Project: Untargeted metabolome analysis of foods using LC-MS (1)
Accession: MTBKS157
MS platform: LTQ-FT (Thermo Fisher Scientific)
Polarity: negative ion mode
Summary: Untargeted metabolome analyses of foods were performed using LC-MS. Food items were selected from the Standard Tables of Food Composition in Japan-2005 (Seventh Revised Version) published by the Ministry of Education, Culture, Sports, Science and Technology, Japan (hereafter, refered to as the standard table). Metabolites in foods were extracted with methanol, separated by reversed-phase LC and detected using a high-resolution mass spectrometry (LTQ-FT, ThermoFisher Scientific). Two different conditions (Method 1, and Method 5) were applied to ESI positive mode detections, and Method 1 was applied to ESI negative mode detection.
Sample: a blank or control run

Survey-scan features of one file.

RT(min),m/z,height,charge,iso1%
34.01,424.951,8.1e2,-,-
34.05,920.739,6.0e2,-,-
34.14,502.216,5.9e2,-,-
34.17,613.815,1.4e3,-,-
34.17,552.434,1.0e3,-,-
34.30,424.942,9.2e2,-,-
34.30,394.590,8.5e2,-,-
34.30,460.352,6.5e2,-,-
34.30,920.694,6.3e2,-,-
34.34,613.802,1.5e3,-,-
34.34,690.512,1.5e3,-,-
34.34,613.789,1.3e3,-,-
34.42,613.773,1.3e3,-,-
34.42,424.927,6.7e2,-,-
34.42,394.572,5.8e2,-,-
34.50,613.817,1.4e3,-,-
34.50,552.437,1.1e3,-,-
34.55,690.542,1.4e3,-,-
34.55,690.560,5.2e2,-,-
34.61,394.593,8.4e2,-,-
34.65,690.529,1.6e3,-,-
34.65,613.804,1.5e3,-,-
34.65,789.168,1.1e3,-,-
34.65,552.425,1.0e3,-,-
34.65,424.946,8.7e2,-,-
34.65,1381.019,7.5e2,-,-
34.65,460.356,7.1e2,-,-
34.65,502.205,6.1e2,-,-
34.69,613.832,6.6e2,-,-
34.86,502.213,6.2e2,-,-
34.94,394.588,6.9e2,-,-
35.07,613.789,1.5e3,-,-
35.07,424.935,8.4e2,-,-
35.11,789.153,1.0e3,-,-
35.11,394.594,7.4e2,-,-
35.23,552.412,1.1e3,-,-
35.23,460.347,5.3e2,-,-
35.36,424.953,7.6e2,-,-
35.36,394.599,7.4e2,-,-
35.40,690.525,1.5e3,-,-
35.40,519.590,5.3e2,-,-
35.44,394.602,9.2e2,-,-
35.48,690.547,1.4e3,-,-
35.48,552.442,1.0e3,-,-
35.48,920.721,6.1e2,-,-
35.56,613.825,1.3e3,-,-
35.56,424.960,7.0e2,-,-
35.60,1381.059,8.1e2,-,-
35.60,424.955,6.0e2,-,-
35.77,690.510,1.4e3,-,-
35.77,552.406,8.4e2,-,-
35.77,424.932,6.5e2,-,-
35.77,920.671,6.0e2,-,-
35.89,613.835,1.5e3,-,-
35.89,394.611,8.0e2,-,-
35.89,424.966,7.4e2,-,-
35.97,394.604,7.6e2,-,-
36.09,613.813,1.4e3,-,-
36.22,690.547,1.5e3,-,-
36.22,613.821,1.4e3,-,-
36.22,424.956,6.7e2,-,-
36.22,460.370,5.3e2,-,-
36.26,613.805,1.2e3,-,-
36.31,1104.838,6.5e2,-,-
36.35,690.533,1.5e3,-,-
36.35,789.179,1.1e3,-,-
36.35,1104.823,5.6e2,-,-
36.35,920.703,5.5e2,-,-
36.40,552.432,9.6e2,-,-
36.40,1381.032,7.9e2,-,-
36.40,424.953,7.8e2,-,-
36.40,394.596,7.1e2,-,-
36.40,502.210,5.5e2,-,-
36.51,394.582,7.3e2,-,-
36.60,424.941,6.7e2,-,-
36.60,460.350,5.4e2,-,-
36.64,613.792,1.5e3,-,-
36.64,552.410,9.2e2,-,-
36.70,920.686,5.4e2,-,-
36.74,613.819,1.4e3,-,-
36.74,690.544,1.3e3,-,-
36.79,460.355,5.3e2,-,-
36.87,789.167,1.0e3,-,-
36.87,424.946,7.8e2,-,-
36.91,613.809,5.2e2,-,-
37.03,1348.940,5.3e2,-,-
37.12,613.786,1.4e3,-,-
37.12,394.582,8.9e2,-,-
37.17,920.666,7.2e2,-,-
37.17,1104.800,6.5e2,-,-
37.17,460.337,6.4e2,-,-
37.21,690.490,1.5e3,-,-
37.21,613.775,1.5e3,-,-
37.21,552.398,1.0e3,-,-
37.21,394.572,7.5e2,-,-
37.21,460.332,6.4e2,-,-
37.25,424.921,7.6e2,-,-
37.25,394.566,7.0e2,-,-
37.29,479.852,6.1e2,-,-
37.33,552.417,9.5e2,-,-
37.33,394.585,8.9e2,-,-
37.33,502.191,5.6e2,-,-
37.37,613.799,1.3e3,-,-
37.37,789.166,1.0e3,-,-
37.42,789.124,9.9e2,-,-
37.46,920.646,6.8e2,-,-
37.51,690.499,1.6e3,-,-
37.51,613.777,1.5e3,-,-
37.51,552.398,9.2e2,-,-
37.51,394.576,8.3e2,-,-
37.51,1380.954,8.2e2,-,-
37.51,424.925,7.6e2,-,-
37.67,789.153,1.1e3,-,-
37.67,552.411,9.4e2,-,-
37.67,920.680,6.2e2,-,-
37.71,690.513,1.4e3,-,-
37.71,613.791,1.4e3,-,-
37.71,1380.985,8.8e2,-,-
37.76,424.936,7.3e2,-,-
37.76,1104.802,6.6e2,-,-
37.81,1282.975,5.2e2,-,-
37.89,424.917,8.3e2,-,-
37.93,789.140,1.1e3,-,-
37.97,690.488,1.5e3,-,-
37.97,394.573,6.2e2,-,-
38.01,690.502,1.6e3,-,-
38.01,552.384,7.2e2,-,-
38.13,613.802,1.2e3,-,-
38.13,789.167,8.8e2,-,-
38.13,552.423,8.1e2,-,-
38.13,424.945,6.6e2,-,-
38.17,613.787,1.5e3,-,-
38.17,552.411,9.4e2,-,-
38.17,1380.972,8.8e2,-,-
38.17,394.581,7.1e2,-,-
38.21,424.931,7.2e2,-,-
38.21,460.340,6.0e2,-,-
38.35,690.481,1.7e3,-,-
38.35,613.765,1.5e3,-,-
38.35,789.120,1.1e3,-,-
38.35,394.566,1.0e3,-,-
38.35,552.388,9.9e2,-,-
38.40,424.916,7.9e2,-,-
38.45,920.641,6.1e2,-,-
38.49,690.490,1.4e3,-,-
38.49,789.133,1.0e3,-,-
38.49,552.394,9.5e2,-,-
38.54,424.923,8.0e2,-,-
38.54,502.178,5.3e2,-,-
38.57,613.799,1.4e3,-,-
38.57,394.587,7.3e2,-,-
38.57,424.937,7.3e2,-,-
38.66,552.408,7.7e2,-,-
38.66,1348.940,5.7e2,-,-
38.79,690.500,1.6e3,-,-
38.79,613.782,1.5e3,-,-
38.79,424.926,9.5e2,-,-
38.79,502.185,6.2e2,-,-
38.79,1104.781,6.1e2,-,-
38.79,920.659,5.9e2,-,-
38.84,552.399,1.2e3,-,-
38.84,394.575,9.8e2,-,-
38.84,460.338,6.6e2,-,-
38.93,690.479,1.3e3,-,-
38.93,789.116,9.2e2,-,-
38.93,394.563,6.2e2,-,-
39.05,613.772,1.6e3,-,-
39.05,394.568,8.7e2,-,-
39.05,460.330,6.7e2,-,-
39.13,690.521,1.5e3,-,-
39.13,424.941,7.9e2,-,-
39.17,613.799,1.5e3,-,-
39.17,552.421,1.1e3,-,-
39.26,613.811,1.3e3,-,-
39.26,789.182,9.2e2,-,-
39.26,424.951,6.7e2,-,-
39.37,613.791,1.5e3,-,-
39.37,460.347,5.5e2,-,-
39.41,789.156,1.1e3,-,-
39.41,394.587,8.4e2,-,-
39.41,502.199,5.6e2,-,-
39.66,690.507,1.5e3,-,-
39.66,552.404,8.9e2,-,-
39.66,394.581,6.9e2,-,-
39.71,613.784,1.5e3,-,-
39.71,1104.787,6.3e2,-,-
39.71,460.344,5.7e2,-,-
39.75,789.177,8.3e2,-,-
39.84,424.925,5.4e2,-,-
39.88,690.477,1.3e3,-,-
39.92,690.489,1.0e3,-,-
39.92,394.563,7.2e2,-,-
39.96,613.774,7.2e2,-,-
40.00,690.512,1.4e3,-,-
40.00,552.412,1.0e3,-,-
40.00,424.933,7.7e2,-,-
40.00,502.194,5.6e2,-,-
40.08,920.682,5.8e2,-,-
40.13,613.803,1.3e3,-,-
40.13,552.421,8.3e2,-,-
40.13,1381.000,7.9e2,-,-
40.13,424.942,6.2e2,-,-
40.17,789.173,1.0e3,-,-
40.17,424.947,7.1e2,-,-
40.17,1266.988,6.0e2,-,-
40.34,424.927,8.4e2,-,-
40.34,502.184,5.7e2,-,-
40.38,613.758,1.2e3,-,-
40.38,394.559,6.3e2,-,-
40.38,502.168,5.5e2,-,-
40.42,690.477,1.3e3,-,-
40.42,552.382,7.4e2,-,-
40.42,394.564,6.6e2,-,-
40.42,920.628,6.1e2,-,-
40.46,789.118,9.5e2,-,-
40.58,424.929,9.2e2,-,-
40.58,920.661,6.6e2,-,-
40.58,460.340,6.1e2,-,-
40.62,424.920,5.4e2,-,-
40.67,789.133,9.8e2,-,-
40.71,1348.939,5.4e2,-,-
40.76,613.744,1.4e3,-,-
40.76,690.460,1.2e3,-,-
40.76,552.373,8.0e2,-,-
40.76,394.552,6.1e2,-,-
40.85,552.390,7.1e2,-,-
40.94,613.782,1.6e3,-,-
40.94,552.406,1.1e3,-,-
40.94,394.578,9.5e2,-,-
40.94,460.341,5.7e2,-,-
40.94,502.190,5.7e2,-,-
40.98,690.485,1.4e3,-,-
40.98,613.766,1.3e3,-,-
40.98,789.122,1.0e3,-,-
40.98,394.567,6.0e2,-,-
41.07,1104.789,5.3e2,-,-
41.29,920.683,6.1e2,-,-
41.32,690.521,1.5e3,-,-
41.32,613.802,1.5e3,-,-
41.32,789.161,1.2e3,-,-
41.32,424.939,9.2e2,-,-
41.32,394.592,8.8e2,-,-
41.32,502.199,6.5e2,-,-
41.32,1104.812,5.8e2,-,-
41.32,460.351,5.7e2,-,-
41.41,613.785,1.6e3,-,-
41.41,394.580,8.2e2,-,-
41.41,460.342,6.8e2,-,-
41.45,690.510,1.6e3,-,-
41.45,552.407,9.5e2,-,-
41.45,424.932,9.0e2,-,-
41.57,613.810,1.2e3,-,-
41.57,789.179,1.0e3,-,-
41.57,552.429,8.5e2,-,-
41.57,424.949,5.9e2,-,-
41.69,613.790,1.6e3,-,-
41.69,394.582,9.2e2,-,-
41.69,424.935,8.8e2,-,-
41.69,460.345,7.0e2,-,-
41.78,424.923,8.7e2,-,-
41.82,613.796,1.4e3,-,-
41.82,424.943,7.6e2,-,-
41.82,920.677,6.8e2,-,-
41.89,424.937,5.6e2,-,-
41.98,552.404,9.4e2,-,-
42.02,789.128,1.1e3,-,-
42.07,613.775,1.3e3,-,-
42.07,460.336,5.5e2,-,-
42.19,424.918,7.9e2,-,-
42.19,394.567,7.6e2,-,-
42.23,690.487,1.5e3,-,-
42.23,1380.944,7.4e2,-,-
42.23,502.174,5.7e2,-,-
42.23,920.646,5.4e2,-,-
42.28,460.320,5.2e2,-,-
42.40,690.526,1.5e3,-,-
42.40,613.802,1.4e3,-,-
42.40,552.422,9.8e2,-,-
42.40,394.589,8.7e2,-,-
42.40,424.941,8.6e2,-,-
42.40,502.202,6.1e2,-,-
42.52,502.191,5.6e2,-,-
42.56,690.504,1.5e3,-,-
42.56,613.783,1.5e3,-,-
42.56,552.407,1.1e3,-,-
42.56,424.930,8.8e2,-,-
42.61,394.576,7.3e2,-,-
42.86,502.182,6.0e2,-,-
42.90,690.474,1.5e3,-,-
42.90,613.755,1.4e3,-,-
42.90,552.382,9.9e2,-,-
42.90,394.562,7.6e2,-,-
42.94,690.492,1.6e3,-,-
42.94,460.331,6.4e2,-,-
42.99,613.766,1.5e3,-,-
42.99,394.567,7.7e2,-,-
43.11,552.388,9.9e2,-,-
43.11,920.629,6.2e2,-,-
43.11,460.325,6.0e2,-,-
43.11,502.167,5.7e2,-,-
43.16,394.563,8.3e2,-,-
43.20,690.482,1.6e3,-,-
43.25,552.395,8.9e2,-,-
43.25,1348.939,5.2e2,-,-
43.29,613.774,1.2e3,-,-
43.34,613.800,6.2e2,-,-
43.42,789.125,1.1e3,-,-
43.42,394.570,7.0e2,-,-
43.46,424.919,6.5e2,-,-
43.46,502.173,6.3e2,-,-
43.46,1104.766,5.5e2,-,-
43.64,789.138,1.1e3,-,-
43.68,690.469,1.4e3,-,-
43.68,613.753,1.4e3,-,-
43.68,789.104,1.1e3,-,-
43.68,552.378,9.3e2,-,-
43.68,394.557,7.6e2,-,-
43.77,920.662,6.2e2,-,-
43.77,225.008,5.2e2,-,-
43.83,613.790,1.1e3,-,-
43.83,552.412,7.8e2,-,-
43.92,920.621,5.8e2,-,-
43.96,613.778,1.4e3,-,-
43.96,424.928,8.1e2,-,-
43.96,1104.780,5.8e2,-,-
43.96,502.186,5.5e2,-,-
44.00,690.499,1.4e3,-,-
44.00,552.401,9.9e2,-,-
44.00,460.336,5.7e2,-,-
44.05,1348.939,5.7e2,-,-
44.14,205.090,9.1e2,-,-
44.22,1380.962,8.7e2,-,-
44.22,424.921,6.6e2,-,-
44.37,394.582,8.5e2,-,-
44.41,613.795,1.5e3,-,-
44.41,690.517,1.5e3,-,-
44.41,552.414,9.8e2,-,-
44.41,424.937,9.0e2,-,-
44.41,460.348,6.6e2,-,-
44.41,1104.804,5.7e2,-,-
44.41,920.678,5.7e2,-,-
44.45,789.156,1.1e3,-,-
44.58,424.942,6.0e2,-,-
44.62,690.489,1.4e3,-,-
44.62,789.128,9.5e2,-,-
44.62,1104.770,6.1e2,-,-
44.71,690.496,1.5e3,-,-
44.71,613.776,1.4e3,-,-
44.71,1380.950,7.8e2,-,-
44.71,394.573,7.4e2,-,-
44.71,225.062,5.9e2,-,-
44.71,460.334,5.6e2,-,-
44.71,920.651,5.3e2,-,-
44.76,789.135,1.1e3,-,-
44.76,552.397,9.8e2,-,-
44.76,394.569,5.3e2,-,-
44.93,613.817,9.4e2,-,-
45.01,690.508,1.6e3,-,-
45.01,613.784,1.5e3,-,-
45.01,552.407,1.1e3,-,-
45.01,424.931,9.0e2,-,-
45.01,394.580,8.7e2,-,-
45.01,460.341,6.4e2,-,-
45.01,502.189,5.8e2,-,-
45.01,920.666,5.5e2,-,-
45.05,1104.795,5.6e2,-,-
45.09,613.801,1.3e3,-,-
45.21,502.194,5.3e2,-,-
45.21,225.062,5.3e2,-,-
45.21,460.347,5.2e2,-,-
45.25,1380.981,8.2e2,-,-
45.30,789.150,1.1e3,-,-
45.30,394.586,7.6e2,-,-
45.30,920.675,6.3e2,-,-
45.34,920.692,6.2e2,-,-
45.38,552.421,8.6e2,-,-
45.47,552.412,8.9e2,-,-
45.58,424.914,7.2e2,-,-
45.58,394.564,6.7e2,-,-
45.58,460.323,5.7e2,-,-
45.66,424.939,7.0e2,-,-
45.71,690.494,1.3e3,-,-
45.71,920.650,5.3e2,-,-
45.75,613.772,1.3e3,-,-
45.75,424.922,6.6e2,-,-
45.75,394.569,6.6e2,-,-
45.87,613.812,1.3e3,-,-
45.87,552.434,8.1e2,-,-
46.00,789.161,1.1e3,-,-
46.00,920.682,6.5e2,-,-
46.04,690.510,1.3e3,-,-
46.04,460.347,6.3e2,-,-
46.04,502.195,5.2e2,-,-
46.09,690.494,1.0e3,-,-
46.16,552.417,9.7e2,-,-
46.20,690.519,1.7e3,-,-
46.20,613.792,1.5e3,-,-
46.26,1381.022,8.5e2,-,-
46.26,424.948,7.4e2,-,-
46.26,502.206,5.6e2,-,-
